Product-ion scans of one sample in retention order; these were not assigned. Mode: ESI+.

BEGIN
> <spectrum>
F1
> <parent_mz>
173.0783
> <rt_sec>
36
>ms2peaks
83.0866 : 39
84.0807 : 46
98.0976 : 59
116.0703 : 58
126.0963 : 127
128.0156 : 46
128.1097 : 42
138.9610 : 38
145.0949 : 53
146.0296 : 97
149.0050 : 61
149.9429 : 83
150.0290 : 70
150.0710 : 53
155.1036 : 41
156.1054 : 53
173.0789 : 1000
END

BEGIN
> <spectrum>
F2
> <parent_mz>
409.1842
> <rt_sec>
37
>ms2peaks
105.0447 : 12
120.0818 : 15
141.1019 : 14
166.0470 : 13
169.0957 : 16
175.0292 : 11
182.0824 : 11
188.0739 : 21
200.9822 : 15
213.1160 : 16
224.0127 : 13
243.0690 : 12
252.0974 : 12
277.1292 : 11
294.1808 : 11
349.1788 : 33
350.1845 : 18
351.1837 : 12
357.2153 : 18
392.1085 : 16
407.1877 : 263
409.1832 : 1000
END

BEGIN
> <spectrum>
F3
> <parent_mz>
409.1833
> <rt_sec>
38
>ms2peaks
129.1015 : 21
131.0928 : 14
147.0614 : 14
149.1049 : 14
149.1288 : 17
165.0943 : 17
174.0119 : 17
182.9960 : 14
197.0084 : 17
204.0675 : 14
238.1031 : 15
253.1427 : 14
254.2371 : 14
257.1242 : 20
271.1000 : 14
272.0520 : 19
280.1167 : 14
287.9595 : 15
333.2556 : 47
349.1800 : 32
407.1893 : 428
409.1829 : 1000
END

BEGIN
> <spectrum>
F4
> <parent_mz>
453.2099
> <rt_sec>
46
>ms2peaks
80.0550 : 9
147.1127 : 39
148.1102 : 11
156.0827 : 10
169.0986 : 8
173.0765 : 17
193.0174 : 12
217.0624 : 12
217.1095 : 14
269.0618 : 10
291.8547 : 8
295.0976 : 8
329.1235 : 9
357.7499 : 8
362.0318 : 12
393.2095 : 25
406.6774 : 9
434.0354 : 10
450.2257 : 8
451.1600 : 15
451.2171 : 341
453.2083 : 1000
END

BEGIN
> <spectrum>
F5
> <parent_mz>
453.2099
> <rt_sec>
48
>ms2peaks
84.0790 : 14
116.0709 : 17
123.0442 : 19
147.1129 : 66
167.0830 : 14
198.0885 : 15
209.0890 : 14
230.1886 : 15
234.0182 : 14
241.1017 : 14
280.1339 : 15
293.2089 : 15
310.1492 : 17
357.4333 : 16
384.9289 : 15
393.2056 : 52
404.1275 : 16
406.1974 : 14
430.0775 : 19
451.1705 : 26
451.2143 : 433
453.2105 : 1000
END

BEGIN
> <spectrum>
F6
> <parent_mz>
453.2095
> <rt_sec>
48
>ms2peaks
79.0559 : 33
134.9640 : 24
137.0458 : 24
205.1050 : 24
206.9209 : 24
207.0128 : 23
243.1218 : 35
245.1421 : 25
270.0422 : 24
297.9853 : 23
337.2014 : 45
350.0063 : 26
379.1851 : 25
389.1422 : 33
393.2045 : 115
394.2198 : 38
430.1568 : 28
433.1571 : 28
451.1421 : 23
451.2148 : 722
451.5269 : 28
453.2081 : 1000
END

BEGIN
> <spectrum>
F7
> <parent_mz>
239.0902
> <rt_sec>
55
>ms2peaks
79.0569 : 99
80.0509 : 59
111.1188 : 78
133.0856 : 139
134.0969 : 78
153.9925 : 82
163.9424 : 68
181.1387 : 56
191.0589 : 71
193.9367 : 56
203.1459 : 66
204.9355 : 68
205.9278 : 104
206.9639 : 92
208.1216 : 75
211.1398 : 68
218.0695 : 99
221.0967 : 87
222.0744 : 327
222.1115 : 66
223.0815 : 64
239.0876 : 1000
END

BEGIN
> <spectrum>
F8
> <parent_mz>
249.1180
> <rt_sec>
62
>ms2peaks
95.0750 : 135
131.9581 : 161
136.9469 : 86
141.9372 : 124
145.0180 : 112
147.9878 : 109
164.9513 : 139
175.1218 : 105
181.0364 : 315
183.9302 : 116
192.0520 : 131
194.0441 : 146
202.0723 : 90
207.0482 : 232
209.1042 : 135
224.9866 : 94
225.0644 : 311
230.1194 : 131
231.1607 : 86
232.9319 : 101
233.0641 : 229
249.1167 : 1000
END

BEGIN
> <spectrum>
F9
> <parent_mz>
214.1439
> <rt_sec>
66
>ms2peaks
84.9591 : 337
99.0473 : 83
102.9697 : 64
125.9884 : 155
126.0921 : 1000
127.0914 : 179
135.1150 : 345
140.0525 : 99
143.9959 : 88
167.0266 : 64
168.0575 : 80
170.0579 : 72
172.9575 : 67
177.1275 : 91
190.1376 : 70
195.1367 : 72
196.1379 : 529
197.1336 : 80
201.9208 : 112
203.0472 : 91
209.0601 : 72
214.1458 : 658
END

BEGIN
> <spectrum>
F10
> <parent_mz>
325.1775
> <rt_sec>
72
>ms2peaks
86.0989 : 93
126.0924 : 320
127.0494 : 108
134.0956 : 116
136.0739 : 519
137.1297 : 101
150.0971 : 130
156.9637 : 103
163.0861 : 243
164.0703 : 1000
170.0803 : 138
181.0980 : 659
182.0808 : 505
199.9826 : 101
202.1227 : 101
225.0114 : 135
235.1318 : 101
237.0226 : 95
250.8590 : 95
261.1096 : 101
285.2817 : 138
323.1365 : 111
END

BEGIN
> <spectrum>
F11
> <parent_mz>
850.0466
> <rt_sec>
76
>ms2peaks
164.9671 : 41
173.9956 : 55
175.9824 : 43
210.9202 : 73
243.9401 : 142
244.9176 : 42
245.9387 : 95
248.9174 : 74
320.9397 : 45
321.9408 : 42
389.9519 : 43
451.9377 : 46
543.9551 : 68
563.9653 : 63
655.9713 : 43
675.9825 : 205
676.9753 : 43
693.9911 : 71
695.9752 : 45
808.0040 : 1000
809.0140 : 61
850.0490 : 101
END

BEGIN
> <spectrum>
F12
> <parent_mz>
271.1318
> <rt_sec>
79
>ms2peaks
83.0869 : 454
84.0794 : 636
93.0716 : 506
107.0878 : 428
111.0456 : 468
111.1200 : 493
129.1114 : 675
160.9897 : 415
170.0874 : 480
178.9227 : 506
180.9936 : 480
181.0856 : 468
195.1380 : 532
197.9565 : 454
207.0616 : 1000
208.0110 : 428
224.1174 : 584
233.0760 : 454
251.0797 : 636
251.1658 : 519
256.1031 : 532
269.1689 : 818
END

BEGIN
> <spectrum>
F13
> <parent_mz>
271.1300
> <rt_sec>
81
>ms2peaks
88.0758 : 69
89.0586 : 95
97.1012 : 70
119.0285 : 62
120.0514 : 64
123.0915 : 67
126.0466 : 80
138.0938 : 62
142.0083 : 59
152.0571 : 89
156.8913 : 79
161.0664 : 59
162.0645 : 70
172.0774 : 79
179.0688 : 77
207.0477 : 67
233.0752 : 60
248.9232 : 60
251.0781 : 70
252.0194 : 82
255.2408 : 67
271.1299 : 1000
END

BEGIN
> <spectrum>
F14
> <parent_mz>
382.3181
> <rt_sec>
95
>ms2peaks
84.0817 : 28
86.0234 : 28
120.0437 : 25
127.8723 : 27
145.0294 : 28
156.1378 : 322
157.1412 : 34
177.0026 : 25
183.1487 : 1000
184.1505 : 141
221.0583 : 28
222.1219 : 25
227.0987 : 25
230.1047 : 23
277.0342 : 33
293.1962 : 59
331.2160 : 44
338.3772 : 23
338.9510 : 26
339.2290 : 33
343.9717 : 29
366.9463 : 23
END

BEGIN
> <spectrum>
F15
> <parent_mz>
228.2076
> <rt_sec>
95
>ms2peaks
110.9033 : 131
119.0830 : 91
121.1014 : 1000
128.0479 : 94
128.9493 : 102
145.1044 : 91
145.9301 : 126
146.9651 : 187
154.0643 : 115
159.9660 : 88
163.1168 : 160
163.9361 : 214
173.1314 : 102
181.0713 : 128
181.9517 : 487
186.9535 : 102
191.0601 : 91
191.1062 : 126
199.0863 : 94
200.1600 : 94
203.9484 : 179
204.9689 : 366
END

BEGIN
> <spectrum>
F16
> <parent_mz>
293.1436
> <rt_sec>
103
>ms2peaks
89.0597 : 66
103.0353 : 64
117.0567 : 78
119.0146 : 60
145.0185 : 103
152.0626 : 84
155.9764 : 92
156.1443 : 80
174.0973 : 72
182.0013 : 74
206.1241 : 62
207.0177 : 57
207.0527 : 119
222.0821 : 57
225.0724 : 78
233.0643 : 94
233.0857 : 94
251.0771 : 70
270.1590 : 78
271.1281 : 72
282.0304 : 86
293.1433 : 1000
END

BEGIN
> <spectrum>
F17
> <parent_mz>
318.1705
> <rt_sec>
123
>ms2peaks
74.9297 : 272
91.0558 : 254
117.0575 : 535
125.0902 : 333
130.0652 : 403
133.0818 : 281
137.0930 : 325
159.0901 : 658
169.0751 : 351
177.9837 : 272
185.1312 : 298
203.0832 : 307
206.1023 : 246
231.0693 : 254
239.0934 : 246
240.1484 : 298
242.0699 : 316
261.0944 : 307
272.1554 : 351
279.0950 : 298
287.0311 : 483
301.1535 : 1000
END

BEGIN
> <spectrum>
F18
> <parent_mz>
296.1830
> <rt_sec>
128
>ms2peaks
89.0604 : 476
91.0612 : 139
100.0485 : 122
102.0694 : 573
111.0703 : 111
122.0701 : 139
124.0776 : 285
129.1047 : 125
133.0853 : 1000
149.0386 : 132
160.0756 : 128
177.1052 : 267
178.0582 : 108
178.1131 : 115
217.1268 : 115
222.1379 : 115
240.1511 : 135
250.1149 : 142
259.0946 : 118
266.3023 : 104
277.0914 : 135
283.1689 : 111
END

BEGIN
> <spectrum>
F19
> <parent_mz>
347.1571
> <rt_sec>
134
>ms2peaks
89.0577 : 83
137.0921 : 49
140.0488 : 61
165.0636 : 49
166.0799 : 56
179.0050 : 55
183.0838 : 60
186.1692 : 49
197.0729 : 64
204.0624 : 163
223.0282 : 83
240.0721 : 50
257.1070 : 83
259.1891 : 53
268.8947 : 78
273.0763 : 49
283.2693 : 86
286.1440 : 55
312.2509 : 52
319.1427 : 49
345.1485 : 78
347.1575 : 1000
END

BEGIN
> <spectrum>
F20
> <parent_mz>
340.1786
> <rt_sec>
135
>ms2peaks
87.0494 : 28
89.0593 : 159
91.0523 : 32
128.0631 : 26
133.0846 : 82
137.0587 : 21
142.0854 : 21
156.1111 : 24
185.0013 : 26
201.0182 : 23
204.0819 : 24
217.1059 : 42
218.9501 : 29
234.0754 : 23
238.1680 : 34
257.1357 : 23
296.1964 : 23
298.1844 : 24
305.1812 : 25
306.8187 : 28
338.1784 : 34
340.1780 : 1000
END

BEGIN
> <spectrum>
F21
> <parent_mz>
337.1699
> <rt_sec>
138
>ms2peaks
80.0549 : 500
85.0858 : 489
86.0979 : 656
89.0585 : 1000
107.0674 : 600
129.0978 : 467
133.0894 : 411
134.0594 : 533
143.1153 : 644
144.0796 : 500
166.0916 : 978
171.1167 : 767
177.1078 : 489
189.0053 : 422
189.0424 : 522
210.1026 : 778
217.0679 : 467
251.0863 : 878
260.0926 : 711
265.1484 : 422
291.1759 : 522
311.1553 : 500
END

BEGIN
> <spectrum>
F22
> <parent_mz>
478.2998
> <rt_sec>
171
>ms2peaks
89.0623 : 30
91.0526 : 29
124.1125 : 78
142.1290 : 41
159.1148 : 28
251.0835 : 37
326.0886 : 38
351.1655 : 38
353.2140 : 28
364.2953 : 31
380.3320 : 1000
381.3368 : 270
382.3429 : 73
398.3458 : 283
399.3439 : 56
439.2273 : 32
475.2893 : 53
475.3569 : 40
476.1749 : 31
476.2771 : 45
476.3436 : 82
478.3003 : 607
END

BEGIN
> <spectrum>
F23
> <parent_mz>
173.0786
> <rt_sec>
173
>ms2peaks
133.0042 : 62
136.1192 : 138
150.0199 : 88
150.0721 : 97
173.0787 : 1000
END

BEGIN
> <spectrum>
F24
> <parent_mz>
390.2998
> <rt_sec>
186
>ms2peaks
93.0683 : 139
111.0813 : 122
117.0636 : 162
119.0891 : 143
123.1199 : 154
130.0768 : 129
131.0840 : 253
135.1187 : 176
145.1024 : 212
147.1137 : 257
161.1314 : 162
163.1503 : 127
169.1042 : 149
199.1493 : 255
241.1604 : 135
309.2597 : 342
337.2477 : 243
355.2631 : 653
356.2644 : 181
357.2734 : 158
372.2922 : 185
390.2971 : 1000
END

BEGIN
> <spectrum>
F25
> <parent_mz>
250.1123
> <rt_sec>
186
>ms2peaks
109.0512 : 32
110.0191 : 35
110.0970 : 35
117.0627 : 25
134.0471 : 244
135.0327 : 36
140.0288 : 34
153.0608 : 23
161.0958 : 31
165.0284 : 74
167.0287 : 73
181.9799 : 23
182.0119 : 28
182.0484 : 1000
183.0447 : 26
194.0465 : 78
207.0464 : 34
214.0457 : 31
216.0769 : 25
227.9607 : 24
230.1578 : 32
250.1105 : 753
END

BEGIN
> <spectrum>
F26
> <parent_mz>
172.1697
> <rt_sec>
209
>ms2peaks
88.0771 : 61
116.1114 : 96
130.1223 : 72
154.0782 : 55
172.1680 : 1000
END

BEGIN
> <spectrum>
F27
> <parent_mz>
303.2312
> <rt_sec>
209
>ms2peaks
79.0532 : 155
81.0694 : 162
107.0828 : 173
109.1019 : 229
119.0847 : 421
123.1147 : 292
125.0446 : 184
131.0839 : 214
133.0998 : 225
145.1037 : 317
159.1158 : 281
169.1012 : 210
173.1277 : 159
181.1218 : 317
199.0757 : 192
207.1406 : 225
229.1945 : 173
233.1538 : 166
235.1979 : 203
265.1628 : 207
283.1743 : 435
303.2321 : 1000
END

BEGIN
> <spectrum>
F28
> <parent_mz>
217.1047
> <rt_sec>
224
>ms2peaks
81.0692 : 103
149.0950 : 55
151.0893 : 103
217.1035 : 1000
END

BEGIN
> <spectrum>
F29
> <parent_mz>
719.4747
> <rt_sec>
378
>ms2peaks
89.0593 : 19
116.0712 : 19
163.1549 : 36
178.1530 : 22
199.1337 : 31
251.1052 : 23
257.2301 : 18
265.1688 : 18
311.2933 : 31
333.9583 : 19
339.2606 : 24
347.3086 : 20
365.3146 : 19
405.3372 : 40
429.0183 : 24
451.2142 : 29
521.0362 : 19
542.3695 : 18
577.5308 : 21
581.4601 : 19
717.4756 : 533
719.4694 : 1000
END

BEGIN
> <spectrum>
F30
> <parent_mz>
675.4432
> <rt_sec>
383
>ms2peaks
121.0640 : 15
121.0998 : 17
125.1295 : 18
166.0898 : 15
177.1597 : 19
242.2485 : 16
284.2836 : 17
357.2802 : 24
363.1561 : 17
490.5084 : 27
497.3192 : 15
497.3597 : 19
508.5098 : 103
537.4942 : 20
543.4651 : 16
554.4282 : 19
557.3806 : 16
615.4633 : 20
617.4031 : 16
673.4484 : 270
673.5342 : 25
675.4438 : 1000
END

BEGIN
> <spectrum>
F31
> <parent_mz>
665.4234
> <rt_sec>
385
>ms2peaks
81.0706 : 33
93.0716 : 30
95.0849 : 47
121.0985 : 39
135.1176 : 33
147.1154 : 30
311.2923 : 63
365.7944 : 28
425.3322 : 48
485.3624 : 147
486.3571 : 48
506.4935 : 29
524.5074 : 302
525.5085 : 116
526.5126 : 45
545.3802 : 78
546.3880 : 42
605.4002 : 90
661.4731 : 144
662.4809 : 256
663.4396 : 166
665.4237 : 1000
END

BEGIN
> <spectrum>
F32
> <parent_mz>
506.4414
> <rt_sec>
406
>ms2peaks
95.0865 : 75
121.1034 : 29
123.1267 : 29
133.0865 : 31
137.1312 : 29
161.1319 : 27
163.1503 : 40
258.9075 : 33
264.2723 : 28
264.3127 : 37
283.2674 : 131
285.0734 : 28
310.7357 : 29
311.2939 : 1000
312.2963 : 217
447.3723 : 29
453.0415 : 27
461.3829 : 43
462.3830 : 49
486.4135 : 30
503.4384 : 36
506.4429 : 139
END

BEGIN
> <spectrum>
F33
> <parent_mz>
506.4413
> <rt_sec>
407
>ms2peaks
81.0669 : 52
91.0567 : 55
95.0873 : 220
127.0279 : 57
195.1236 : 54
205.1525 : 60
223.0799 : 74
245.2268 : 68
248.9459 : 89
273.2582 : 55
283.2630 : 94
284.2696 : 74
311.2522 : 91
311.2956 : 1000
312.2961 : 166
313.3090 : 92
374.2318 : 60
386.3412 : 58
389.3423 : 66
503.3949 : 81
504.3721 : 65
506.4459 : 195
END

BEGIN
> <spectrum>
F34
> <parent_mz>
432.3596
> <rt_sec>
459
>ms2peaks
98.9842 : 1000
116.9938 : 102
151.0748 : 22
152.0847 : 17
164.0827 : 42
189.0912 : 16
191.1066 : 110
192.1121 : 13
430.3780 : 13
432.3603 : 28
END

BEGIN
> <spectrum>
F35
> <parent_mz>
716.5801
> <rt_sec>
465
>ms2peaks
76.0406 : 106
81.0682 : 54
87.0450 : 80
109.0992 : 46
119.0860 : 52
121.0994 : 77
123.1157 : 59
135.1152 : 67
147.1169 : 49
159.1199 : 48
185.1287 : 47
233.1922 : 54
283.2594 : 102
297.2554 : 50
323.2694 : 118
341.2823 : 114
342.2846 : 135
416.3148 : 1000
417.3198 : 364
536.5376 : 55
554.5457 : 52
577.5191 : 99
END

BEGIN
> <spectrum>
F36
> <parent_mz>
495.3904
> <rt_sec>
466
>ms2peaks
83.0865 : 28
85.1003 : 24
86.0966 : 15
87.0416 : 13
98.9845 : 1000
109.1011 : 14
111.1178 : 30
116.9952 : 113
119.0869 : 13
125.0597 : 77
139.0415 : 16
169.0485 : 30
236.2357 : 129
267.1687 : 68
375.3358 : 17
377.3726 : 19
386.9245 : 14
419.3415 : 22
435.3549 : 32
457.3385 : 39
492.3875 : 15
493.4080 : 22
END

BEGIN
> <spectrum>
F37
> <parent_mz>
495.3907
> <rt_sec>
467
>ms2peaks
98.9845 : 1000
107.0835 : 14
113.1334 : 18
116.9950 : 102
125.0597 : 38
153.0510 : 20
155.0060 : 15
157.0463 : 14
165.1626 : 15
169.0500 : 51
170.0538 : 17
224.2368 : 20
236.2365 : 173
237.2415 : 17
254.2435 : 24
267.1727 : 51
363.3062 : 13
435.3578 : 13
453.3689 : 15
457.3406 : 22
460.4482 : 16
478.4543 : 13
END

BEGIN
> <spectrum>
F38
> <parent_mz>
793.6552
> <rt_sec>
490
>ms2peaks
97.1013 : 7
117.0906 : 11
123.1152 : 7
222.0953 : 5
247.2467 : 6
255.2302 : 9
256.2306 : 6
284.2656 : 5
297.2423 : 10
309.2794 : 6
311.2953 : 38
312.2966 : 23
344.1491 : 5
385.3433 : 5
410.4156 : 6
509.3683 : 6
510.3862 : 6
699.4823 : 6
789.5983 : 6
790.5345 : 10
791.5494 : 17
793.6542 : 1000
END

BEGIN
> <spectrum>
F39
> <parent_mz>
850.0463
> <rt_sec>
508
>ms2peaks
108.0844 : 91
115.0749 : 56
117.0906 : 228
137.1087 : 60
157.1237 : 45
166.1293 : 55
175.1326 : 141
245.9379 : 90
283.2629 : 639
284.2648 : 133
297.2745 : 48
311.2938 : 758
312.2988 : 246
319.9327 : 50
325.2792 : 101
380.1707 : 91
436.2346 : 72
675.9766 : 116
808.0008 : 1000
808.9985 : 228
847.6282 : 497
850.0535 : 87
END

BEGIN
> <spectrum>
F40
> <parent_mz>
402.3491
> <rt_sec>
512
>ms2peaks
79.0540 : 7
109.0636 : 7
115.0554 : 8
121.0650 : 17
123.0424 : 10
124.0498 : 7
135.0772 : 8
136.0524 : 59
137.0597 : 211
138.0667 : 111
149.0601 : 9
149.0965 : 9
150.0674 : 56
151.0768 : 11
161.0601 : 6
163.0749 : 26
177.0908 : 196
178.0930 : 14
191.1101 : 20
192.1128 : 7
400.3725 : 18
402.3491 : 1000
END

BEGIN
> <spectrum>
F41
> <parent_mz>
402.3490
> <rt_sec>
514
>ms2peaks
83.0851 : 24
107.0477 : 7
109.0662 : 10
121.0658 : 24
123.0427 : 8
136.0526 : 70
137.0599 : 244
138.0662 : 91
149.0599 : 11
149.0912 : 10
150.0686 : 35
163.0744 : 23
177.0896 : 210
178.0931 : 19
191.1095 : 18
192.1163 : 10
205.1224 : 12
206.1301 : 8
382.4005 : 10
400.3128 : 11
400.3656 : 37
402.3484 : 1000
END

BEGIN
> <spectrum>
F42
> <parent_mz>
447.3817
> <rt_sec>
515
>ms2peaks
97.1017 : 71
107.0847 : 80
109.0978 : 51
123.0795 : 49
135.0813 : 330
137.0988 : 68
139.0753 : 79
149.0975 : 56
163.0751 : 217
165.0909 : 1000
177.0535 : 76
177.0917 : 71
181.0864 : 119
195.0662 : 85
219.1408 : 53
401.3781 : 56
428.3636 : 80
429.3730 : 786
430.3748 : 160
445.2384 : 76
445.3625 : 100
447.3787 : 510
END

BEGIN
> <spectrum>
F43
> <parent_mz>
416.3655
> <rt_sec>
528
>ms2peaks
95.0855 : 12
121.0994 : 12
122.0713 : 36
123.0813 : 57
135.0807 : 29
137.0616 : 13
149.0959 : 28
150.0676 : 176
151.0752 : 837
152.0803 : 83
163.0771 : 21
163.1118 : 12
164.0803 : 26
165.0918 : 18
176.0835 : 13
177.0910 : 73
191.1049 : 176
192.1112 : 19
205.1202 : 46
233.1591 : 13
414.3878 : 27
416.3648 : 1000
END

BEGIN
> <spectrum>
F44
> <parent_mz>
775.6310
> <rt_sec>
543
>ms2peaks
81.0700 : 20
85.1018 : 15
134.9385 : 13
182.9703 : 12
227.2004 : 266
228.2039 : 47
242.9265 : 11
255.2319 : 929
256.2347 : 159
283.2627 : 1000
284.2655 : 113
285.2693 : 25
295.3490 : 11
311.2923 : 307
311.3404 : 11
312.2975 : 83
343.2879 : 17
387.3099 : 11
467.3376 : 11
580.0048 : 13
693.9902 : 51
736.0365 : 28
END

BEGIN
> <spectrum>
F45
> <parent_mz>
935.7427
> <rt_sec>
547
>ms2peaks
255.2322 : 176
256.2357 : 28
283.2627 : 1000
284.2657 : 145
285.2693 : 10
311.2941 : 163
312.2953 : 40
327.2909 : 11
415.3440 : 20
END

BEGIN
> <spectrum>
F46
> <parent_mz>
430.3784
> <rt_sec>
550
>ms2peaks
85.0983 : 69
121.0683 : 100
123.0781 : 75
123.1141 : 69
132.0583 : 77
149.0951 : 75
150.0991 : 88
153.0791 : 77
161.0658 : 77
164.0796 : 67
164.1140 : 130
165.0902 : 1000
166.0954 : 88
167.0702 : 128
177.0915 : 83
189.0873 : 112
203.1173 : 92
224.7623 : 75
233.1591 : 71
369.3669 : 90
428.3928 : 75
430.3744 : 534
END

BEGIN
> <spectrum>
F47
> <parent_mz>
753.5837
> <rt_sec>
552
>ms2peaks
247.9900 : 8
256.2301 : 7
284.2694 : 25
311.3061 : 13
379.2126 : 6
497.3433 : 6
525.3557 : 6
553.4105 : 6
693.3329 : 5
749.6245 : 19
750.6343 : 38
751.6200 : 5
753.5860 : 1000
END

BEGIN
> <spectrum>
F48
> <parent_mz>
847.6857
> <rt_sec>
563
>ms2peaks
255.2324 : 134
256.2376 : 27
283.2632 : 1000
284.2667 : 175
311.2931 : 160
312.3007 : 26
415.3423 : 17
807.9915 : 28
END

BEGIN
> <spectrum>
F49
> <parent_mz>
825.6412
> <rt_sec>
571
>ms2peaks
283.2609 : 28
284.2660 : 21
285.2668 : 6
311.2953 : 6
570.3940 : 5
821.6917 : 19
823.5134 : 5
825.6432 : 1000
END

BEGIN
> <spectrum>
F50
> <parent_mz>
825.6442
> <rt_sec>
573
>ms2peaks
255.2348 : 18
283.2635 : 32
284.2681 : 9
284.6965 : 5
285.2678 : 6
312.3060 : 17
697.7910 : 7
821.6928 : 19
822.6908 : 11
825.6412 : 1000
END

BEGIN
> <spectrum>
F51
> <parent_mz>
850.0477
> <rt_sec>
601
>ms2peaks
117.0899 : 36
212.9170 : 37
245.9382 : 100
246.9217 : 51
248.9197 : 34
283.2614 : 89
299.1236 : 31
311.2918 : 126
317.9380 : 53
319.9373 : 35
543.9562 : 30
563.9733 : 27
675.9799 : 92
684.6498 : 54
685.6437 : 28
693.9885 : 28
807.8939 : 25
807.9979 : 1000
808.9951 : 173
810.0165 : 32
847.6533 : 25
850.0452 : 72
END

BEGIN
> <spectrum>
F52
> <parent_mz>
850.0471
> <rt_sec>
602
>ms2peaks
212.9139 : 67
226.9128 : 29
228.9129 : 29
245.9361 : 122
246.9173 : 72
248.9155 : 38
282.2754 : 39
283.2594 : 75
299.9227 : 49
311.2957 : 84
543.9594 : 42
563.9655 : 74
655.9760 : 55
675.9785 : 100
676.9835 : 35
684.6575 : 33
693.9841 : 29
807.9981 : 1000
809.0037 : 184
810.0079 : 51
847.5683 : 29
850.0523 : 82
END

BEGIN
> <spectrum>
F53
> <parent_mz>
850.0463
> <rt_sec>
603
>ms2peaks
81.0704 : 25
117.0907 : 31
137.1115 : 29
175.1361 : 31
212.9125 : 43
216.9569 : 26
234.9651 : 50
245.9359 : 85
247.9336 : 32
248.9161 : 44
266.2794 : 27
283.2585 : 42
311.2981 : 89
431.9449 : 31
563.9677 : 29
569.2850 : 33
675.9833 : 105
684.6436 : 58
693.9880 : 30
808.0004 : 1000
809.0002 : 100
850.0458 : 130
END

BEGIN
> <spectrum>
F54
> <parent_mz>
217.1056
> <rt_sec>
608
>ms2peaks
133.0624 : 55
163.1076 : 128
171.1116 : 104
176.9332 : 90
217.1049 : 1000
END

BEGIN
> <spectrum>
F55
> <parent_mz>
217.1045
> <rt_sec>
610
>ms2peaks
133.9308 : 49
202.1432 : 62
210.9230 : 89
217.1019 : 1000
END

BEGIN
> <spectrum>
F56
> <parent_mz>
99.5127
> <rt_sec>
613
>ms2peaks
87.0080 : 85
88.0053 : 148
89.9536 : 27
92.9493 : 36
96.0128 : 90
97.0101 : 1000
97.1253 : 34
97.8811 : 49
98.0100 : 112
END

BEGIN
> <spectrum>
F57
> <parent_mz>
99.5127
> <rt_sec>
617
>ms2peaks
87.0054 : 406
88.0043 : 203
92.9990 : 120
96.0113 : 1000
96.0793 : 137
97.0078 : 632
98.0055 : 93
END

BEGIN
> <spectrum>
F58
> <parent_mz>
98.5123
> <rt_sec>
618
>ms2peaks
86.0066 : 118
87.0046 : 1000
88.0045 : 161
96.0089 : 359
96.0831 : 27
END

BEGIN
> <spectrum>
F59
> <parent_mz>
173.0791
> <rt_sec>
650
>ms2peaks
107.9506 : 261
108.9633 : 110
112.9480 : 172
122.0220 : 179
125.9614 : 292
130.9691 : 117
131.9718 : 117
132.9023 : 107
144.0061 : 179
148.9774 : 1000
149.9422 : 161
149.9794 : 151
150.0133 : 333
152.1795 : 45
153.9615 : 86
155.1121 : 251
155.9734 : 89
167.9496 : 110
167.9786 : 148
173.0795 : 855
END

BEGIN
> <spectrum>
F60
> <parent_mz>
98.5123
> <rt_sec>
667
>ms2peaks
87.0035 : 322
87.0796 : 90
96.0094 : 1000
97.0091 : 97
END

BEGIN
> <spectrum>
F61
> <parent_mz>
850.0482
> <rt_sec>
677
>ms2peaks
164.9578 : 28
243.9475 : 43
245.9371 : 175
246.9228 : 115
247.9281 : 62
248.9144 : 86
261.9617 : 38
319.9348 : 55
339.9334 : 26
368.9870 : 28
452.9461 : 32
472.9370 : 43
481.8695 : 33
541.9646 : 27
563.9786 : 53
583.9808 : 27
635.9768 : 49
675.9915 : 156
806.3651 : 28
808.0025 : 1000
809.0040 : 192
850.0466 : 140
END

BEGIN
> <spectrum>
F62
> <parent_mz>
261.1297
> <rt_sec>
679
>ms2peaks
146.9767 : 44
177.1171 : 167
197.8813 : 48
243.2093 : 59
249.9135 : 119
261.1337 : 1000
END

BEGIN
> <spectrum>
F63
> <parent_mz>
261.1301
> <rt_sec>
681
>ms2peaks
95.0845 : 78
164.9801 : 78
166.9431 : 97
172.9969 : 39
231.9042 : 104
256.9555 : 126
261.1310 : 1000
END

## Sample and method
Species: Homo sapiens
Mass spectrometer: maXis
Preparation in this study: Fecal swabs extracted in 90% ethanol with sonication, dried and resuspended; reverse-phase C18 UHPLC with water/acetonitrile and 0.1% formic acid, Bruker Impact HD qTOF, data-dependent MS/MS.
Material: feces (swab extract)
Extract: 90% ethanol
Project: AMG 500 09202016
